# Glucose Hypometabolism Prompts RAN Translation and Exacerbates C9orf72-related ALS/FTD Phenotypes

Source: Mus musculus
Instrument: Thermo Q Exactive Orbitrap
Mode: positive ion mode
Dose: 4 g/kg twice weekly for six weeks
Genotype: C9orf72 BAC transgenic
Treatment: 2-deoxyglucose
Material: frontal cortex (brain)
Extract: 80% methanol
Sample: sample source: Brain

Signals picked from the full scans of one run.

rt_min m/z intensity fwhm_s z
8.15 241.154 2.7e6 12 1
8.15 160.096 8.2e5 11 1
8.15 88.075 7.3e5 11 1
8.17 198.088 5.1e6 11 1
8.17 148.113 7.2e5 5 -
8.17 157.097 6.2e5 12 1
8.17 72.081 6.0e5 12 -
8.19 116.070 5.6e7 11 1
8.21 299.118 3.1e7 14 1
8.21 168.101 6.5e6 17 1
8.21 152.056 1.6e6 15 1
8.21 217.104 1.4e6 14 1
8.23 277.136 2.5e7 13 1
8.23 315.091 3.3e6 14 1
8.25 104.107 2.0e8 7 -
8.25 284.098 3.1e6 14 1
8.25 105.104 8.2e5 11 -
8.29 231.170 8.1e5 13 1
8.31 104.103 1.7e6 18 1
8.31 136.061 6.5e5 24 -
8.35 104.107 2.2e8 14 -
8.39 148.113 9.1e5 41 -
8.41 104.110 1.6e6 14 -
8.43 155.053 2.7e6 16 -
8.43 170.092 6.9e5 22 -
8.45 162.111 6.0e6 7 1
8.51 155.053 3.2e6 8 1
8.51 105.042 6.7e5 63 -
8.53 371.150 7.2e6 10 1
8.53 349.168 3.9e6 11 1
8.53 83.060 3.5e6 19 -
8.53 247.078 1.9e6 10 1
8.53 170.092 1.3e6 7 -
8.53 114.091 1.0e6 7 -
8.55 130.159 1.2e6 23 -
8.55 104.070 8.1e5 11 -
8.55 175.107 7.7e5 8 1
8.57 162.112 2.7e8 7 1
8.57 160.133 3.3e7 6 1
8.57 81.045 1.1e6 10 -
8.57 163.109 1.0e6 7 -
8.59 146.117 1.7e7 6 1
8.61 168.101 7.5e6 6 1
8.61 123.055 1.2e6 38 -
8.63 105.104 1.3e6 13 1
8.65 265.211 2.5e6 5 1
8.65 207.206 1.2e6 6 -
8.67 104.107 3.3e8 9 1
8.67 105.110 2.0e7 6 1
8.67 270.201 2.1e6 6 1
8.69 182.081 2.3e6 5 -
8.71 114.091 1.1e6 16 -
8.73 189.086 6.0e5 12 1
8.75 162.112 7.5e7 15 -
8.75 222.054 2.0e6 132 -
8.75 104.111 1.3e6 15 -
8.75 147.120 8.9e5 10 1
8.77 86.096 4.7e6 5 -
8.77 81.045 1.0e6 54 -
8.79 104.070 8.9e5 7 -
8.79 116.107 7.6e5 15 -
8.81 182.081 7.8e6 12 1
8.81 241.049 9.1e5 92 1
8.81 136.075 7.5e5 15 1
8.81 265.111 7.1e5 25 1
8.81 165.054 6.5e5 14 1
8.83 181.028 3.7e6 135 -
8.83 136.061 6.6e5 22 -
8.85 114.091 1.1e6 9 -
8.85 194.113 8.6e5 12 1
8.92 130.159 1.4e6 56 -
8.94 122.081 3.5e7 16 1
8.94 161.092 3.4e6 13 1
8.94 123.084 1.6e6 9 -
8.98 83.060 3.0e6 20 -
9.02 185.064 2.9e6 14 1
9.02 187.036 1.9e6 9 1
9.04 118.086 5.9e6 13 1
9.04 139.050 4.7e6 10 1
9.06 170.092 4.3e6 13 1
9.08 175.107 3.8e6 16 1
9.10 244.128 6.3e5 13 1
9.13 176.139 4.8e6 24 1
9.13 106.086 4.4e6 5 -
9.13 155.053 4.1e6 13 1
9.15 157.060 1.4e6 11 1
9.17 176.128 6.2e5 13 1
9.19 227.086 2.5e6 14 -
9.19 126.102 2.2e6 30 1
9.21 105.042 8.5e5 38 -
9.23 114.091 1.1e6 5 -
9.23 213.098 6.5e5 20 1
9.25 106.086 1.6e7 5 -
9.25 176.091 1.9e6 13 1
9.25 385.128 7.5e5 14 1
9.29 204.109 1.2e6 14 1
9.31 252.143 9.6e5 13 1
9.34 106.086 1.7e7 10 1
9.34 257.096 1.2e6 14 -
9.36 118.086 1.6e6 15 -
9.36 104.070 1.5e6 39 1
9.38 247.139 6.3e5 13 1
9.42 155.053 1.8e6 9 -
9.42 123.055 1.2e6 39 -
9.44 144.982 1.3e6 45 1
9.44 114.091 1.2e6 45 -
9.44 171.112 8.2e5 44 1
9.46 166.053 8.5e5 10 1
9.46 254.160 6.9e5 14 1
9.50 83.060 3.3e6 25 -
9.52 133.073 4.4e6 5 -
9.52 114.066 1.2e6 7 -
9.54 280.091 4.4e6 11 1
9.54 132.069 2.7e6 18 -
9.54 296.065 6.1e5 13 -
9.56 537.193 1.2e6 6 1
9.58 90.055 2.9e6 6 -
9.58 515.211 2.2e6 8 1
9.58 114.066 1.8e6 4 -
9.58 646.280 6.5e5 6 1
9.60 83.060 3.3e6 10 -
9.62 258.109 1.4e8 12 1
9.62 132.064 7.0e5 31 -
9.62 542.229 6.4e5 11 1
9.64 389.178 1.6e7 12 1
9.64 114.066 3.6e6 5 -
9.64 520.247 1.5e6 10 1
9.66 132.071 5.1e6 14 -
9.66 132.067 1.4e6 8 -
9.66 651.316 1.1e6 11 1
9.66 132.066 8.1e5 8 -
9.68 132.072 6.0e6 28 -
9.68 133.082 1.2e6 30 -
9.68 263.134 7.9e5 14 -
9.68 134.083 7.3e5 23 -
9.70 656.352 9.8e5 12 1
9.70 263.160 7.5e5 5 -
9.74 263.145 1.4e8 15 1
9.74 133.073 1.0e7 13 1
9.74 525.283 8.9e6 10 1
9.74 154.058 4.0e6 18 -
9.74 136.047 1.1e6 17 -
9.74 394.214 9.1e5 12 1
9.76 132.076 1.0e9 29 1
9.76 264.142 2.4e6 14 -
9.76 285.127 1.8e6 18 -
9.76 787.422 7.3e5 11 -
9.78 416.196 1.1e6 15 -
9.80 114.066 1.4e7 10 -
9.84 132.088 8.6e5 29 -
9.86 129.066 7.9e6 16 1
9.88 115.069 6.5e5 27 -
9.90 90.055 1.5e7 19 1
9.90 276.143 1.4e6 11 1
9.90 190.129 6.7e5 14 -
9.90 132.101 6.3e5 28 -
9.92 230.095 1.6e6 14 1
9.92 217.129 1.2e6 17 1
9.94 90.055 1.5e7 7 1
9.94 120.065 1.1e7 11 1
9.94 131.081 6.8e5 12 -
9.94 361.164 6.8e5 11 -
9.94 102.055 6.3e5 12 -
9.94 343.163 6.0e5 18 1
9.96 123.055 1.1e6 31 -
9.96 81.045 1.0e6 17 -
10.02 262.128 8.9e5 10 -
10.06 146.092 9.2e6 12 1
10.08 189.123 9.3e5 11 1
10.10 114.091 1.1e6 9 -
10.12 144.982 1.6e6 9 1
10.14 104.070 4.7e6 4 -
10.14 130.050 1.4e6 4 -
10.14 118.086 1.3e6 23 -
10.14 110.027 6.7e5 10 -
10.16 247.057 1.6e6 9 1
10.16 248.171 1.4e6 18 -
10.16 87.044 8.6e5 4 -
10.19 248.112 1.9e6 8 1
10.19 123.055 1.2e6 25 1
10.21 156.076 1.4e7 19 1
10.21 169.058 1.7e6 11 1
10.23 176.102 8.4e6 10 1
10.23 131.053 1.5e6 5 -
10.23 143.048 1.4e6 4 -
10.27 81.045 1.0e6 18 -
10.28 84.044 1.9e6 6 1
10.28 104.066 1.3e6 6 -
10.28 126.015 7.6e5 11 -
10.28 147.066 7.1e5 7 -
10.30 86.060 1.3e7 9 -
10.30 147.070 3.0e6 7 -
10.30 90.055 2.7e6 11 -
10.30 147.068 1.0e6 14 -
10.32 131.053 5.9e6 7 1
10.32 126.016 1.9e6 8 -
10.34 147.076 4.6e8 13 1
10.34 130.049 1.2e8 13 1
10.34 171.076 1.3e7 13 1
10.34 128.070 4.7e6 20 -
